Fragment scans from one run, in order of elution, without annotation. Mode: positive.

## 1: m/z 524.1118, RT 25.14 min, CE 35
strong (>30%): 347.1357 348.1099

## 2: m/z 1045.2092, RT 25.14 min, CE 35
strong (>30%): 486.5654 756.3958

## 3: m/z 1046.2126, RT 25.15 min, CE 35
strong (>30%): 553.3859 565.0548 1002.1046 1009.9871

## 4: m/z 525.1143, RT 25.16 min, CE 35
strong (>30%): 347.1714 348.1406 349.1492

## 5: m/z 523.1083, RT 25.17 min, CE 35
strong (>30%): 347.1171

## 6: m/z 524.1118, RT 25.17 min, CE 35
strong (>30%): 347.0773 348.0914

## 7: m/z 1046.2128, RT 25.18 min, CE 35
strong (>30%): 467.3823 485.5459 852.4200 878.0449 940.0151 958.6049 1015.0586 1029.4265
medium (5-30%): 826.2629 970.3319

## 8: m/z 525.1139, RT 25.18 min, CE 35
strong (>30%): 347.1429 348.1742 349.0999

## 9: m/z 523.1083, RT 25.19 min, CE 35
strong (>30%): 347.0851

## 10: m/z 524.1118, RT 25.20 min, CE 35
strong (>30%): 347.1473 348.1263

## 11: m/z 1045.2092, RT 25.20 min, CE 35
strong (>30%): 536.6121 569.1454 1001.3090

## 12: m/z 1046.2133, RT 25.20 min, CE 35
strong (>30%): 666.8868 673.6406 705.4072 711.1893 741.3861 801.9775 868.3055 901.2264 914.2393
medium (5-30%): 938.1215

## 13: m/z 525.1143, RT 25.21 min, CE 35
strong (>30%): 347.1507 348.1362 349.1232

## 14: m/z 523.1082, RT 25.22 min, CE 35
strong (>30%): 347.0855

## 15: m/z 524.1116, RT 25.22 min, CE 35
strong (>30%): 347.0859 348.0624

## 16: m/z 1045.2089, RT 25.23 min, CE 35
strong (>30%): 835.1969
medium (5-30%): 817.6884

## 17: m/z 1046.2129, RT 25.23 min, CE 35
strong (>30%): 799.8553 887.9879 890.0592
medium (5-30%): 473.4355 944.5609 1014.5503

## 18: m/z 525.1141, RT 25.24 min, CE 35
strong (>30%): 347.1603 348.1166 349.1157

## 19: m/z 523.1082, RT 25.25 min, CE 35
strong (>30%): 347.0870

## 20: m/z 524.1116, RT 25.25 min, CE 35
strong (>30%): 347.1035 348.1036

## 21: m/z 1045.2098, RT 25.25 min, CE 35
strong (>30%): 666.4965 678.2808
medium (5-30%): 484.9227 585.2083 868.4590 883.5745 983.1763 1001.0381

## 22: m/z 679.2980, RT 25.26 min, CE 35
strong (>30%): 522.1146 643.0943 647.2548
medium (5-30%): 401.1333 464.2311 490.2169 508.1573 611.1076 629.2203 661.0323

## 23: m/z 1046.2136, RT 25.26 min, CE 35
strong (>30%): 328.2715 362.1901 487.5118 663.4501 699.2147 702.1947 785.6849 922.5002 1016.4097 1028.1932

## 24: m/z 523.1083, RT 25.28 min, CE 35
strong (>30%): 347.0439

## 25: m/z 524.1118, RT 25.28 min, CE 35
strong (>30%): 347.0890 348.0923

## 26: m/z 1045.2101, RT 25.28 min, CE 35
strong (>30%): 590.8398 747.1566 1020.0514
medium (5-30%): 684.4736 831.8616 869.6139 895.1300 1001.3943

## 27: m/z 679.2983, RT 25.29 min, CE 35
strong (>30%): 522.1793 643.1107 647.1589
medium (5-30%): 337.2531 464.1901 490.1398 507.9839 611.1926 629.2469 661.1027

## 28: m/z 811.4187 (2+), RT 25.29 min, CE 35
strong (>30%): 679.7093 680.3685 722.6026 736.2499 736.9844 788.1093 1164.4552
medium (5-30%): 665.8544 1165.5032 1221.5258

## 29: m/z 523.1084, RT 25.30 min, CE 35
strong (>30%): 347.0526

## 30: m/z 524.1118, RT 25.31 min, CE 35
strong (>30%): 347.1578 348.1108

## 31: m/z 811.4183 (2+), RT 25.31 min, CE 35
strong (>30%): 679.8262 680.4495 736.5519
medium (5-30%): 666.0552 722.4025 723.1808 737.4776 788.0665 1164.4745 1165.4661

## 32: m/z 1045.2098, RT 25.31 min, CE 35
strong (>30%): 981.6694 1004.4553
medium (5-30%): 666.3083 837.1757 848.7578 850.3000 867.8595 869.4999 897.4933 924.5214

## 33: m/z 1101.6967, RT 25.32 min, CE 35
strong (>30%): 665.2314
medium (5-30%): 339.1380 485.2947 486.3399 607.2979 647.2681 1043.4255 1083.6156
weak (<5%): 632.2966 988.5669

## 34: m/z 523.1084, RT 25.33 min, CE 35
strong (>30%): 347.1104

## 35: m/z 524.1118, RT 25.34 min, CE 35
strong (>30%): 347.0909 348.0705

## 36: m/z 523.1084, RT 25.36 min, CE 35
strong (>30%): 347.0721

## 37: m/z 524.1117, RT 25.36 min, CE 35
strong (>30%): 347.0912 348.0577

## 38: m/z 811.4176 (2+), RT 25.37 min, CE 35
strong (>30%): 680.0532 736.5477
medium (5-30%): 666.0915 681.0087 722.5604 737.3743 788.5409 1164.4529 1165.4164 1221.4940

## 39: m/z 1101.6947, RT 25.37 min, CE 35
strong (>30%): 665.3134 1083.5693
medium (5-30%): 339.1071 485.3676 486.2632 607.1384 647.2946 1043.3730
weak (<5%): 745.3882 892.2583

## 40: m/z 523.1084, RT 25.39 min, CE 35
strong (>30%): 347.1013

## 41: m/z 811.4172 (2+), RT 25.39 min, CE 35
strong (>30%): 666.0019 679.6961 680.4874 736.2619 736.9603
medium (5-30%): 722.5122 788.0745 1164.3658 1165.4646 1221.4865

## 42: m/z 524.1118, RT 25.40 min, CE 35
strong (>30%): 347.1199 348.1149

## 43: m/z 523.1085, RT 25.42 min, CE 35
strong (>30%): 347.0687

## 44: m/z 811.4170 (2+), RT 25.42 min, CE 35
strong (>30%): 666.0427 679.8010 680.4578 736.2410 736.9650
medium (5-30%): 722.5319 788.0788 793.4296 1164.4497 1165.4458

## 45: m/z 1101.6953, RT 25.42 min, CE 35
strong (>30%): 665.2281
medium (5-30%): 339.1551 485.2358 486.2186 607.2979 647.3131 988.3478 1043.3650 1083.5704
weak (<5%): 892.3971

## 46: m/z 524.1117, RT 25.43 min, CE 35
strong (>30%): 347.1434 348.1322

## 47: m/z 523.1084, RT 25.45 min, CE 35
strong (>30%): 347.1326

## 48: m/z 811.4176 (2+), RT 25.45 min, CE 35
strong (>30%): 679.7305 680.4394 736.5754
medium (5-30%): 666.0871 722.6343 737.4315 788.0862 1164.4559 1165.4858 1221.4475

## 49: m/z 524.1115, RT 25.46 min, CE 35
strong (>30%): 347.1356 348.1091

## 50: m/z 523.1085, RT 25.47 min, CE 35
strong (>30%): 347.1161

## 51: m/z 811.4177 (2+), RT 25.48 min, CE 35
strong (>30%): 680.0396 736.5976
medium (5-30%): 666.1412 680.9277 722.6843 737.4313 788.1144 793.5614 1164.4847 1165.4495

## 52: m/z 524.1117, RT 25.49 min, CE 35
strong (>30%): 347.0833 348.0714

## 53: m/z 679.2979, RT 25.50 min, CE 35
strong (>30%): 522.1376 647.1279
medium (5-30%): 401.1076 464.1399 490.1595 508.0484 611.2159 629.1429 643.1749
weak (<5%): 315.1461

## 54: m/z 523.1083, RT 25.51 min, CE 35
strong (>30%): 347.1296

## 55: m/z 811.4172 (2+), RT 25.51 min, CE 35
strong (>30%): 679.7466 680.4800 736.2507 736.9520
medium (5-30%): 666.0588 722.5932 1065.3835 1164.4467 1165.4949 1222.4554

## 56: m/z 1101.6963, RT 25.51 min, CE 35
strong (>30%): 665.2139
medium (5-30%): 339.1244 485.2586 486.1887 504.2535 607.2596 647.2243 1043.3638 1083.5649
weak (<5%): 970.3491

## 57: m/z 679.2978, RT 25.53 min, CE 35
strong (>30%): 522.1091 647.1487
medium (5-30%): 401.2103 464.3170 490.1126 508.1111 603.1595 611.1548 629.1285 643.2296

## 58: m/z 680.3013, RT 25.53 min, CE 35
strong (>30%): 522.1259 647.2067 648.1836
medium (5-30%): 464.1993 465.2227 490.1364 491.2230 523.0960 629.1589 630.0862

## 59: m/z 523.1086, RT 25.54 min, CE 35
strong (>30%): 347.0973

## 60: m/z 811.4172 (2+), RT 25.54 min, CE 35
strong (>30%): 679.7654 680.5096 736.2315 737.0429
medium (5-30%): 665.7413 666.4975 723.0557 788.0309 1164.4727 1165.4332

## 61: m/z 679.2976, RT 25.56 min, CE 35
strong (>30%): 522.1385 647.1583
medium (5-30%): 315.2393 401.1411 464.2557 490.2153 508.0751 611.1348 629.1321 643.1413

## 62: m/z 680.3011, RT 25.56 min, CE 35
strong (>30%): 522.1304 647.1733 648.1724
medium (5-30%): 464.1659 465.2729 490.1541 491.1578 523.2617 629.1512 630.2557

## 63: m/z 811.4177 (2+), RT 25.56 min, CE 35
strong (>30%): 680.0406 736.5695
medium (5-30%): 665.8079 666.4889 680.9124 723.0067 737.4459 788.0556 1164.4952 1165.4797

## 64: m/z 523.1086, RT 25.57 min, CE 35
strong (>30%): 347.0909

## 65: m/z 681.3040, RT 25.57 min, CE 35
strong (>30%): 648.3271 649.2963
medium (5-30%): 465.2534 466.1763 491.2495 492.2828 523.1495 524.1175 630.1557 631.2095

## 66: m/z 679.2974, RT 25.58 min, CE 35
strong (>30%): 522.1535 647.2086
medium (5-30%): 401.0787 464.1491 490.1723 508.0197 603.1284 611.1038 629.1718 643.1616

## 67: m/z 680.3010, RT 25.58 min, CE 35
strong (>30%): 522.0876 647.1696 648.1827
medium (5-30%): 464.1404 465.2349 490.1534 491.2245 523.1055 629.2247 630.1769

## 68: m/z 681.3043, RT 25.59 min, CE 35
strong (>30%): 649.1998
medium (5-30%): 465.2543 466.2940 491.1835 492.2603 523.2079 524.1789 613.2299 631.2110 648.3185

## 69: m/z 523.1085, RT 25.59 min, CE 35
strong (>30%): 347.0527

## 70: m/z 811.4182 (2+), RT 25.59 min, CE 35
strong (>30%): 680.0616 736.5468
medium (5-30%): 666.0496 680.9644 722.6078 737.5439 788.1158 1065.4493 1164.5383 1165.4683

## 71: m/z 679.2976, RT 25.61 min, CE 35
strong (>30%): 522.0837 647.1762
medium (5-30%): 337.1060 401.1581 464.1629 490.1363 508.0933 611.2107 629.2391 643.1996

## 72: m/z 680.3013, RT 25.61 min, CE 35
strong (>30%): 522.1616 647.1922 648.1772
medium (5-30%): 464.1814 465.1943 490.1892 508.0089 523.1710 611.1353 629.1766

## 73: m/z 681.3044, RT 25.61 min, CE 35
strong (>30%): 648.4245 649.2427
medium (5-30%): 465.2520 466.2201 491.1442 492.1982 523.1351 524.1005 613.1628 631.2047

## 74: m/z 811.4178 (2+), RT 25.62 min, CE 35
strong (>30%): 680.0778 736.5694
medium (5-30%): 666.4551 680.9481 722.5739 737.3911 788.1154 1164.4912 1165.4620 1221.4470

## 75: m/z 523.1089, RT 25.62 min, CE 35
strong (>30%): 347.0598
weak (<5%): 361.0459

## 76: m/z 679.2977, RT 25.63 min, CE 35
strong (>30%): 522.1344 647.1302
medium (5-30%): 401.0883 464.1322 490.1812 507.9779 603.1690 611.2454 629.2537 643.1564

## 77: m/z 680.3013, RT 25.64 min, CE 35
strong (>30%): 522.1132 647.1939 648.2348
medium (5-30%): 464.1973 465.2970 490.1491 491.1475 523.1607 629.1805 630.1342

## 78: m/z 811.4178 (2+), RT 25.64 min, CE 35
strong (>30%): 680.0645 736.2750 737.0252
medium (5-30%): 665.7662 666.4741 680.9897 722.5823 788.0236 1164.4489 1165.4633

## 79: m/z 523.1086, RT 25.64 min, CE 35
strong (>30%): 347.0696
medium (5-30%): 361.1063

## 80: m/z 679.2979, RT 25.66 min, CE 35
strong (>30%): 522.1513 647.1357
medium (5-30%): 401.1271 464.1747 490.1765 507.9857 603.1926 611.2346 629.1435 643.1580

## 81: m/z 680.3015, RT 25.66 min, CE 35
strong (>30%): 522.0646 523.0768 647.2020 648.1675
medium (5-30%): 464.1691 465.1924 490.1500 491.1609 629.1224 630.1731

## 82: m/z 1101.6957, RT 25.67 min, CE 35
strong (>30%): 647.2850 665.2119 1083.6589
medium (5-30%): 339.2087 485.2855 486.3109 607.3300 632.3156 892.3445 1043.3627

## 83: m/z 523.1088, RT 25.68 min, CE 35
strong (>30%): 347.1262 361.0999

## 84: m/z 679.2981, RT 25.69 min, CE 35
strong (>30%): 522.0959 647.1617
medium (5-30%): 401.1332 464.2891 490.1541 508.1470 603.2602 611.1348 629.1406 643.1989

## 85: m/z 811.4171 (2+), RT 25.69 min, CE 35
strong (>30%): 680.0643 736.5572
medium (5-30%): 666.0660 722.6516 737.3964 787.8336 788.6445 1164.4814 1165.4822 1221.4965

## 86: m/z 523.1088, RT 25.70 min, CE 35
strong (>30%): 347.0894 361.0972

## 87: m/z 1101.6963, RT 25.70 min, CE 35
strong (>30%): 647.3306 665.2161
medium (5-30%): 339.2431 391.2073 485.2796 486.2912 607.3375 891.2922 1043.3719 1083.5912

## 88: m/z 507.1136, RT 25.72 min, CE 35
strong (>30%): 331.0652

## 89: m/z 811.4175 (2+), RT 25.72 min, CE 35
strong (>30%): 680.0719 736.6082
medium (5-30%): 666.1036 680.9822 722.6716 737.4205 788.5316 1164.4597 1165.5302 1221.4907

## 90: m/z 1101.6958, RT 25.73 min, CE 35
strong (>30%): 647.2969 665.2162
medium (5-30%): 485.3555 486.2106 504.2916 607.1494 891.5963 988.3652 1043.2810 1083.4907

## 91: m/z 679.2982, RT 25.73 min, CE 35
strong (>30%): 522.0702 647.2614
medium (5-30%): 401.2208 464.1534 490.0974 508.0715 611.2495 629.1815 643.0489 661.1149

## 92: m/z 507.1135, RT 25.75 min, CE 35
strong (>30%): 331.0846

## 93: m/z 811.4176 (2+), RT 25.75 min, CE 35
strong (>30%): 680.0577 736.5305
medium (5-30%): 666.0486 680.9573 722.6221 737.3626 788.4452 1164.4475 1165.5121 1221.4514

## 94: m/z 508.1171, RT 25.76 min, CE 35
strong (>30%): 331.1368
medium (5-30%): 332.1245

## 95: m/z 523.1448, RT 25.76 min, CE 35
strong (>30%): 347.0729 361.0707

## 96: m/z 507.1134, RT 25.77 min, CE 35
strong (>30%): 331.1010

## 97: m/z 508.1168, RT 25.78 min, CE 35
strong (>30%): 331.1304
medium (5-30%): 332.1104

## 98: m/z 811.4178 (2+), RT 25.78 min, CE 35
strong (>30%): 679.8396 680.4958 736.5809
medium (5-30%): 666.0657 722.6191 737.4551 787.7374 788.5554 1164.3997 1165.4587

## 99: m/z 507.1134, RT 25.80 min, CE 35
strong (>30%): 331.0335

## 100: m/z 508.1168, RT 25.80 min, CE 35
strong (>30%): 331.1071
medium (5-30%): 332.1185

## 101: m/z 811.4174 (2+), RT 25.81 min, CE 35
strong (>30%): 680.0436 736.5814
medium (5-30%): 666.0657 680.9377 723.1317 737.4028 788.0944 1164.5107 1165.4955 1222.4316

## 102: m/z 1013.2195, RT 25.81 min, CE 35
strong (>30%): 798.9368 834.4995 836.3474 850.2706 966.1345 975.5900
medium (5-30%): 548.9016 801.6140 882.5408 995.4304

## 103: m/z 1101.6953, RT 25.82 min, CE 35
strong (>30%): 665.2158
medium (5-30%): 339.1963 485.2453 486.1447 504.1833 607.2485 647.2744 891.4191 1043.3141 1083.4957

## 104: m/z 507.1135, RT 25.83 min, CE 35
strong (>30%): 331.1113

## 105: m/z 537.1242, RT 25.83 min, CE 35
strong (>30%): 361.0737

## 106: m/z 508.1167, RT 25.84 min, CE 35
strong (>30%): 331.1426
medium (5-30%): 332.1177

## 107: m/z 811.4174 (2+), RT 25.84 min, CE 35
strong (>30%): 679.8098 680.5188 736.5604
medium (5-30%): 666.0712 722.4009 723.1234 737.3901 788.0727 1164.4833 1165.5134

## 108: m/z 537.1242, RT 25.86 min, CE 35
strong (>30%): 361.1329

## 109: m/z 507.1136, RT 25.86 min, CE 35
strong (>30%): 331.1423

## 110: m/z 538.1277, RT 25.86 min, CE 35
strong (>30%): 361.1498 362.1299

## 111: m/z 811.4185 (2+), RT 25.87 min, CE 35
strong (>30%): 680.0663 736.2408 736.9551
medium (5-30%): 665.8163 666.5443 681.0010 723.0473 788.1135 1164.5380 1165.5319

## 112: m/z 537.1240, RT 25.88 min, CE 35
strong (>30%): 361.0809

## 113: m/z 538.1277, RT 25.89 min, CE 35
strong (>30%): 361.1642 362.0994

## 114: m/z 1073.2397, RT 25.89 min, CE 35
strong (>30%): 853.6562 959.4221 1055.4570
medium (5-30%): 953.6089

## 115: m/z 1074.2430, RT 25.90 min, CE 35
strong (>30%): 1030.6515

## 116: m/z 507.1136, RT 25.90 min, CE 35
strong (>30%): 331.0787

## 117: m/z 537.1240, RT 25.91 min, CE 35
strong (>30%): 361.0923

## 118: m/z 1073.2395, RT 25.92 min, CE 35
strong (>30%): 897.7317 1055.1372
medium (5-30%): 896.8185

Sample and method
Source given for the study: Spinacia oleracea
Instrument: LTQ-FT (Thermo Fisher Scientific)
This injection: tissue: leaf; cultivar: Wasesaradaakari; treatment: no film; organism: Spinacia oleracea
